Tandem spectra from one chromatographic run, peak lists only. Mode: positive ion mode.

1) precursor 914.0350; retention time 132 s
293.012:100 294.014:15 295.009:12 296.000:7 311.021:6 312.021:6 384.080:5 464.946:7 622.044:11 643.988:11 644.027:7 645.005:7 657.121:5 664.637:5

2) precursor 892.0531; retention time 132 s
156.009:17 271.028:46 272.029:7 273.025:7 393.967:7 540.003:6 622.030:100 623.030:15

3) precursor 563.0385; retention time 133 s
271.026:7 292.970:4 293.011:100 294.015:13 295.007:16 311.018:6 313.018:6 363.002:8

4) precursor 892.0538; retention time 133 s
156.009:21 271.028:62 272.032:7 475.995:4 477.988:5 540.013:5 622.031:100 623.035:23

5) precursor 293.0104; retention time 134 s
152.097:2 179.144:2 199.960:2 201.011:1 211.067:4 224.983:1 248.894:2 249.002:2 251.968:1 268.203:2 272.002:1 291.139:2 291.195:3 293.012:100

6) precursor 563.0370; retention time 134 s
156.008:6 292.973:4 293.013:100 294.015:11 295.008:11 311.026:7 363.009:9

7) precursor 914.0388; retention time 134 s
250.003:5 292.949:6 293.012:100 294.011:8 295.009:10 311.014:13 443.408:5 516.296:6 553.494:5 622.036:9 643.973:8 644.016:16 734.507:5 843.362:5

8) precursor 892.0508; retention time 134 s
156.010:20 271.030:49 272.035:5 273.024:5 540.001:8 622.030:100 623.037:16

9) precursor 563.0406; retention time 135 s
224.030:5 249.047:4 271.033:11 272.037:5 293.011:100 294.014:20 295.011:6 311.029:6 363.019:5 484.969:5 508.099:5

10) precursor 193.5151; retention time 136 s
87.045:14 105.070:16 135.046:100 136.932:19 146.055:39 150.028:26 156.011:26 160.982:15 169.032:29 171.058:29 175.103:26 191.011:32

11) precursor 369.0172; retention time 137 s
165.087:31 186.010:33 215.015:35 237.087:50 247.926:43 285.953:35 298.017:49 324.939:33 330.802:31 344.118:35 349.001:100 350.010:66 351.893:33 358.009:67

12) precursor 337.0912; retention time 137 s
135.080:59 191.117:43 195.011:43 205.008:63 212.197:47 240.976:51 252.063:41 273.252:51 295.921:43 296.969:43 307.258:45 331.202:100 332.887:53 335.105:75

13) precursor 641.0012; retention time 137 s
286.934:5 318.381:6 476.003:5 518.013:11 538.054:5 540.013:10 582.013:10 597.969:6 601.913:5 602.021:43 603.022:9 622.017:5 637.975:9 641.006:100

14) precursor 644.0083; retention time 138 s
182.972:3 360.019:3 381.021:2 518.954:3 522.003:2 582.011:3 597.956:3 598.981:3 602.027:18 617.972:3 639.955:4 641.005:22 641.504:8 644.010:100

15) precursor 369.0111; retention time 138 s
247.932:100 251.926:32 265.048:41 276.985:30 285.950:30 294.177:25 317.995:28 328.709:26 328.931:32 332.006:32 339.197:30 348.724:29 358.005:47 360.006:32

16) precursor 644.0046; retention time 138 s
254.922:3 267.938:3 290.020:3 455.992:4 518.017:3 539.999:3 582.028:2 602.026:16 603.035:4 617.964:3 641.002:36 641.512:10 642.008:6 644.011:100

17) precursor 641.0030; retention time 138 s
244.932:8 269.935:9 371.970:8 415.972:12 497.972:7 521.995:8 542.008:7 562.006:11 577.973:9 582.018:12 602.023:63 603.011:17 622.029:8 641.004:100

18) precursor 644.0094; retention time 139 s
212.917:2 250.929:2 351.964:2 462.078:2 581.994:2 602.021:14 603.033:3 622.031:2 639.993:2 640.896:3 641.005:28 641.504:16 641.998:2 644.014:100

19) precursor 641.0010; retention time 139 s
413.983:9 455.991:8 460.980:7 474.083:7 517.999:12 542.019:11 582.000:7 582.027:8 601.974:11 602.027:28 603.022:14 617.956:8 622.026:10 641.002:100

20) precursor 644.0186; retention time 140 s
287.944:6 330.933:4 373.961:6 503.004:4 517.965:4 582.007:8 583.028:5 602.020:34 603.017:4 630.999:4 641.003:55 641.512:11 641.999:4 644.011:100

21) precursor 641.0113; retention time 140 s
200.998:11 212.915:10 249.940:8 331.945:8 332.908:9 432.476:7 455.980:10 498.002:17 518.008:24 519.988:9 538.013:9 599.942:10 602.023:100 617.972:8

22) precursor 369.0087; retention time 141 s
120.082:47 206.091:46 247.931:69 265.943:79 269.935:96 271.994:47 292.975:61 307.992:64 329.000:100 338.938:65 348.005:71 348.706:53 355.953:53 360.008:53

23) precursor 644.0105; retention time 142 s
602.025:6 641.006:30 641.505:11 642.003:3 644.011:100

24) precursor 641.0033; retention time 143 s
191.028:7 247.932:9 328.005:7 351.961:9 373.964:10 380.998:8 393.970:17 518.004:10 539.474:7 539.998:9 582.016:15 602.023:46 637.986:10 641.002:100

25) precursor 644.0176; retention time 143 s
249.167:1 331.949:1 498.261:1 582.011:1 585.091:1 596.610:1 597.968:2 602.028:14 603.022:4 622.037:2 641.004:23 641.504:11 641.998:4 644.011:100

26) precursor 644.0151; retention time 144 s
246.989:1 331.954:1 385.353:2 519.986:1 540.003:3 562.008:2 582.001:2 602.025:17 640.886:2 641.001:25 641.504:10 642.011:2 642.494:2 644.010:100

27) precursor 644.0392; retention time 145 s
274.931:6 289.971:5 310.027:5 562.004:9 582.018:6 602.023:46 603.027:5 637.985:6 639.959:7 640.934:5 641.007:100 641.103:5 641.505:47 642.006:6

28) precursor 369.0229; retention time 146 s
145.029:68 178.028:58 212.911:75 215.136:57 226.859:57 248.978:60 282.145:55 289.980:58 331.963:77 339.207:66 348.255:57 351.957:57 358.004:100 359.997:58

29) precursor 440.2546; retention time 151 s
105.045:10 119.048:12 124.119:11 147.041:100 196.026:10 206.034:10 206.115:67 277.190:31 294.213:54 295.227:14 334.835:11 375.661:13 400.083:11 432.170:10

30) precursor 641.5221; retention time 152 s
288.986:11 310.997:9 357.997:10 380.885:9 393.962:13 518.001:20 519.998:10 521.993:11 560.542:9 597.973:11 602.025:100 603.030:12 622.013:11 637.960:10

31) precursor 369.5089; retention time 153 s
108.008:83 175.196:70 247.919:68 292.940:58 297.928:64 321.775:89 337.999:89 338.337:79 338.881:60 349.003:87 353.947:100 355.953:77 358.002:75 367.030:66

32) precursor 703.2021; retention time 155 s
162.052:11 190.042:12 204.942:9 228.949:9 308.942:11 327.995:9 391.042:11 582.013:15 602.021:35 603.008:12 622.026:18 643.902:24 644.012:100 645.009:23

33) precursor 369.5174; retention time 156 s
86.098:32 131.080:32 135.116:35 243.942:44 246.924:44 247.930:46 279.756:60 285.947:66 293.787:42 302.757:39 308.993:53 337.999:96 349.002:100 350.159:38

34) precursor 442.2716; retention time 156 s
147.046:9 206.115:26 223.144:8 277.191:14 297.939:7 319.214:8 357.191:7 382.921:12 384.003:8 394.024:10 395.095:8 402.472:8 440.255:20 442.273:100

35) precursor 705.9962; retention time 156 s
212.053:7 227.921:8 333.937:6 338.171:7 342.058:7 343.902:6 400.120:5 405.975:6 425.149:6 602.009:6 641.025:6 644.010:100 644.242:5 645.022:14

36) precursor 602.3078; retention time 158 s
147.045:19 148.046:12 198.111:14 206.114:22 219.019:10 275.179:16 298.030:10 370.225:11 372.231:16 518.276:12 531.265:10 546.065:10 548.282:11 602.307:100

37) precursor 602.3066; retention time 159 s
116.073:12 147.051:11 160.909:13 206.117:33 216.129:17 236.012:10 275.175:10 384.225:12 386.222:10 518.262:23 548.267:11 585.260:10 600.281:16 602.306:100

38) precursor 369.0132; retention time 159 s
196.964:31 243.936:100 247.926:50 254.923:60 287.953:30 309.363:47 309.792:35 332.411:35 336.398:30 340.155:32 348.730:38 349.005:64 360.017:56 367.175:34

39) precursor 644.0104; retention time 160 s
225.020:3 246.920:3 317.012:4 391.329:3 413.989:3 457.983:4 562.009:4 602.023:29 603.026:3 617.971:3 639.928:3 641.003:31 641.494:5 644.009:100

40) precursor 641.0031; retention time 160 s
291.938:10 317.980:9 326.376:7 351.959:7 415.971:10 484.887:7 541.120:8 542.003:19 562.001:10 582.003:16 602.017:65 603.028:16 604.022:12 641.005:100

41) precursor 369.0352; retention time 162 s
156.997:73 229.923:59 243.011:45 243.936:57 246.920:96 247.926:100 274.929:51 279.069:48 290.922:45 297.987:100 339.224:55 339.671:53 347.147:55 348.993:77

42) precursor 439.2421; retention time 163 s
119.051:21 147.043:100 204.098:27 205.103:10 206.116:95 207.118:22 218.108:9 223.136:14 275.173:13 277.190:50 292.198:28 294.212:36 295.216:14 423.224:13

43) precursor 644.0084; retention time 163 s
229.924:2 331.949:2 488.084:2 517.991:3 522.001:2 562.005:2 584.917:2 602.030:12 603.028:3 640.942:3 640.999:24 641.504:8 642.004:3 644.013:100

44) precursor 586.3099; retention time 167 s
147.044:19 165.112:12 206.118:17 277.154:11 387.752:10 440.240:10 440.276:15 458.180:10 477.440:10 532.281:45 558.016:15 569.314:11 583.281:16 586.315:100

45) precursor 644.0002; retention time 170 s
328.007:9 378.960:9 393.975:10 500.994:9 518.010:13 540.006:9 542.012:10 545.885:10 582.029:14 602.019:77 602.187:10 622.026:14 641.011:100 641.508:20

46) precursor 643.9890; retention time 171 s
185.953:11 246.920:11 287.946:12 394.953:12 398.982:12 582.016:20 596.940:11 597.958:11 602.022:100 617.972:11 637.979:13 641.006:98 641.503:68 642.014:10

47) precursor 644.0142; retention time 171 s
161.015:2 205.959:2 393.962:2 488.141:2 518.001:2 540.007:2 582.018:3 602.021:12 603.026:3 641.006:31 641.238:2 641.513:4 642.019:5 644.010:100

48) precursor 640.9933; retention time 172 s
242.987:13 263.134:12 342.195:12 415.969:12 415.995:12 518.005:18 562.000:16 568.042:12 582.011:21 597.966:16 602.025:100 603.029:33 604.031:16 617.966:13

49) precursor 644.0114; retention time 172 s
186.960:3 288.060:2 321.213:3 455.989:4 562.010:3 571.811:3 602.022:21 603.024:4 604.021:3 640.948:6 641.002:25 641.500:6 642.010:6 644.009:100

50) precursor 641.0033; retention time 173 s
209.968:8 242.792:11 247.939:7 331.959:7 364.123:8 422.890:7 517.991:9 519.999:9 582.008:15 602.020:79 603.025:16 631.225:12 638.983:7 641.005:100

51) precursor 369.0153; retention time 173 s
182.102:34 212.920:34 247.934:100 253.033:35 294.947:38 307.981:36 329.950:34 348.007:71 349.007:73 350.858:49 355.936:39 357.919:32 358.004:41 359.726:32

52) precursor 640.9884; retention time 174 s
192.237:18 245.937:18 269.944:13 332.938:13 455.986:12 518.010:21 520.010:14 533.118:11 542.006:15 562.006:18 582.022:30 582.092:12 602.021:100 603.012:17

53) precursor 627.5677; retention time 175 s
540.008:4 542.003:7 622.029:7 623.970:10 624.032:100 625.035:20

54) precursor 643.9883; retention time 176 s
331.951:9 333.093:8 413.962:9 538.014:10 582.019:18 601.201:9 602.022:73 603.023:32 622.045:9 637.967:9 641.007:100 641.243:16 641.494:14 641.760:9

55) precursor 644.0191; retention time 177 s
254.929:2 455.990:2 518.004:2 562.006:2 582.013:6 585.305:2 597.763:2 602.019:17 641.000:47 641.509:8 642.013:6 644.010:100

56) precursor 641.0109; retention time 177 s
200.062:16 247.922:17 254.917:19 296.136:17 341.072:26 392.002:16 413.980:21 518.006:29 582.015:49 602.016:100 603.031:29 618.973:16 621.940:16 622.030:23

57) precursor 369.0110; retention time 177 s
208.969:59 227.924:54 229.879:75 229.922:43 243.939:84 247.932:100 265.951:46 287.981:51 299.975:65 331.306:46 338.997:46 349.005:71 357.226:51 358.008:57

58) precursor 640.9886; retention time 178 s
265.924:11 286.014:12 341.063:12 387.419:12 393.973:14 435.986:10 455.979:11 460.087:10 474.473:10 539.996:11 592.414:12 602.026:100 603.030:34 622.037:11

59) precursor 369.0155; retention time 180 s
185.945:28 243.935:28 247.928:100 289.001:38 316.917:30 327.957:34 337.666:27 338.999:65 347.998:34 348.672:37 349.003:83 349.394:32 358.012:45 360.651:28

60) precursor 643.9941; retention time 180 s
254.927:10 338.659:12 459.987:15 513.002:11 538.012:11 575.956:13 582.011:14 602.017:61 622.032:14 632.608:14 637.964:12 641.003:100 641.497:24 642.005:13

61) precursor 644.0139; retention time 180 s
212.911:3 281.972:2 381.164:2 497.995:3 540.016:3 552.254:2 562.009:3 602.025:16 631.232:2 639.966:2 640.863:3 641.001:35 641.505:15 644.012:100

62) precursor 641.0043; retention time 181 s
378.960:8 392.027:7 425.276:8 455.999:12 475.014:8 500.493:7 513.157:8 521.990:7 538.508:7 582.008:14 586.458:7 602.026:61 603.026:7 641.000:100

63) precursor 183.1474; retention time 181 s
95.015:7 97.972:8 113.028:7 115.980:6 116.982:6 131.975:9 141.955:11 156.138:100 157.137:11 159.967:28 161.097:10 166.052:7 177.973:15 183.144:59

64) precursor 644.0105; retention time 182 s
303.016:2 435.994:3 562.006:2 576.671:2 582.010:2 601.954:2 602.020:15 603.010:2 603.036:3 618.894:3 641.004:23 641.506:4 642.017:2 644.010:100

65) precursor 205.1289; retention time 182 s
84.996:3 98.938:3 135.009:2 136.078:2 145.120:3 163.004:2 176.048:4 178.117:22 191.030:2 194.941:2 196.094:3 196.130:3 197.050:2 205.129:100

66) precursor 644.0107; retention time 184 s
247.936:3 300.055:4 373.940:3 537.978:3 582.019:4 597.954:3 602.016:17 619.859:3 626.490:5 641.006:36 641.501:10 642.002:7 642.121:3 644.011:100

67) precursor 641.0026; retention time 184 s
244.859:10 247.932:13 289.941:9 371.969:11 521.999:11 563.983:9 582.003:23 601.966:9 602.022:84 603.024:12 617.962:10 622.007:11 622.042:13 641.007:100

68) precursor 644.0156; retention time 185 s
168.861:2 290.919:2 393.961:3 517.997:6 541.992:3 562.022:3 578.494:2 582.015:6 601.052:3 602.020:26 603.022:3 641.003:24 641.506:14 644.011:100

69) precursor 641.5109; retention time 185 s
188.001:11 331.958:10 435.986:18 439.465:14 457.017:11 482.003:10 485.308:10 517.995:16 577.778:11 582.016:16 591.024:12 602.021:100 610.243:10 638.038:10

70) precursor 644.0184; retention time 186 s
183.108:12 243.943:14 246.919:11 310.031:15 311.941:16 478.547:11 518.005:15 538.011:14 540.002:12 542.006:15 602.020:76 641.000:100 641.507:35 642.006:14

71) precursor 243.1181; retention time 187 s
125.093:4 137.059:7 150.049:4 151.081:6 156.981:5 160.991:8 174.048:4 175.042:5 197.009:7 202.938:4 214.027:3 222.070:4 234.038:4 243.118:100

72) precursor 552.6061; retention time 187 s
134.096:8 137.062:11 138.064:8 221.085:9 229.084:7 242.094:100 251.097:12 278.062:7 302.089:10 342.189:7 376.255:7 491.922:6 505.002:9 549.515:7

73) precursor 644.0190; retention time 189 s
121.030:2 274.937:3 308.060:2 518.006:6 562.016:3 582.019:4 602.029:20 603.017:4 604.027:3 641.000:28 641.373:4 641.504:6 642.005:4 644.010:100

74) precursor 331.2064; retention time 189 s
126.964:11 149.061:13 151.039:6 151.089:7 193.073:8 223.048:7 223.086:8 249.077:9 267.129:8 270.125:7 297.067:7 316.867:9 329.186:9 331.206:100

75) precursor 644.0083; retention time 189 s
86.099:2 239.243:2 246.921:2 477.932:2 480.979:2 508.009:2 518.003:2 602.028:18 603.021:3 640.501:2 640.929:6 641.002:21 641.508:5 644.012:100

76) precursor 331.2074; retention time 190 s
99.082:6 105.032:10 139.064:7 178.888:8 203.147:11 228.948:8 229.071:7 284.171:8 310.012:13 311.136:6 312.214:10 329.031:9 329.189:35 331.204:100

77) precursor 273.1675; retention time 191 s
84.961:100 130.048:28 146.973:31 192.938:33 216.010:34 220.903:56 226.999:34 227.058:38 230.147:44 231.170:52 251.087:28 263.145:43

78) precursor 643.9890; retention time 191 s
136.925:12 238.034:12 266.876:12 309.948:18 324.879:13 330.886:13 370.686:12 547.128:14 562.013:13 563.013:14 602.026:100 641.011:97 641.253:17 641.512:36

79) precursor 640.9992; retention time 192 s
203.977:4 251.024:4 394.995:5 459.997:4 487.550:4 522.000:5 542.004:5 582.009:6 602.022:43 603.029:8 604.043:4 617.928:4 637.973:4 641.003:100

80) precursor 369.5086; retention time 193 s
130.894:46 210.921:58 229.917:52 247.928:80 264.902:48 279.816:57 298.346:55 323.951:49 333.862:54 348.999:100 351.190:51 357.987:54 358.018:64 359.975:48

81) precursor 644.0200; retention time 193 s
269.933:5 328.992:6 342.945:6 444.844:8 541.962:9 562.002:11 594.057:7 597.962:7 602.022:56 603.036:6 631.502:7 641.006:100 641.282:6 641.516:24

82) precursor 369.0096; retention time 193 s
233.193:48 243.938:51 245.935:63 247.927:86 286.987:68 297.991:100 307.028:51 313.947:51 317.914:65 330.152:79 331.953:49 339.001:67 348.996:76 355.949:68

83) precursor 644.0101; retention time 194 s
248.982:2 311.941:4 342.018:2 359.301:2 371.925:2 413.971:3 582.028:3 602.020:15 603.020:3 637.982:3 641.005:33 641.269:2 641.505:17 644.010:100

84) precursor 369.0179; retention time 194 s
199.058:54 210.925:59 243.931:75 247.914:90 287.947:57 297.281:79 308.000:100 327.977:66 338.707:66 347.972:90 348.927:62 349.011:59 358.010:89 360.018:64

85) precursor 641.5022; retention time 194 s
181.098:13 275.177:13 326.938:15 382.876:14 455.978:20 518.046:15 521.983:17 539.997:25 562.010:16 582.029:14 602.019:100 602.980:19 603.023:20 641.498:35

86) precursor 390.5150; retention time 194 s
247.921:49 264.971:64 268.921:75 297.993:100 324.057:54 328.129:53 340.023:54 349.004:66 350.222:51 356.012:61 357.426:59 359.971:93 369.007:75 370.010:54

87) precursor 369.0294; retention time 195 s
212.915:75 229.922:51 247.929:100 328.854:38 338.987:43 340.001:37 347.995:36 348.740:42 348.920:30 348.997:87 354.739:35 358.069:35 360.011:59 360.101:47

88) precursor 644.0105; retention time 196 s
602.021:7 641.004:33 641.506:9 642.007:3 644.011:100

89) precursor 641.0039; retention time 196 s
206.924:10 345.096:11 392.042:11 408.148:10 455.991:16 521.995:10 560.169:10 562.002:16 582.028:16 602.020:62 603.021:12 622.033:19 637.954:11 641.008:100

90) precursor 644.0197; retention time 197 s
274.934:4 388.911:3 437.975:3 522.004:4 539.994:4 541.998:3 582.044:3 592.917:3 602.028:14 641.002:28 641.232:3 641.501:5 641.997:3 644.012:100

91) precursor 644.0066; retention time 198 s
290.924:4 419.998:5 432.083:4 518.003:3 540.005:6 556.440:3 601.961:5 602.028:16 604.023:5 622.027:5 641.003:24 641.503:7 642.008:6 644.013:100

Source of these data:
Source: Homo sapiens
Mass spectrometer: impact
Method: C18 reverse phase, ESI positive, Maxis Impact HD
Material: feces
Clinical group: healthy
Time: day 18
Extract: ethanol-water (9:1)
Data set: Malawi Legume Study
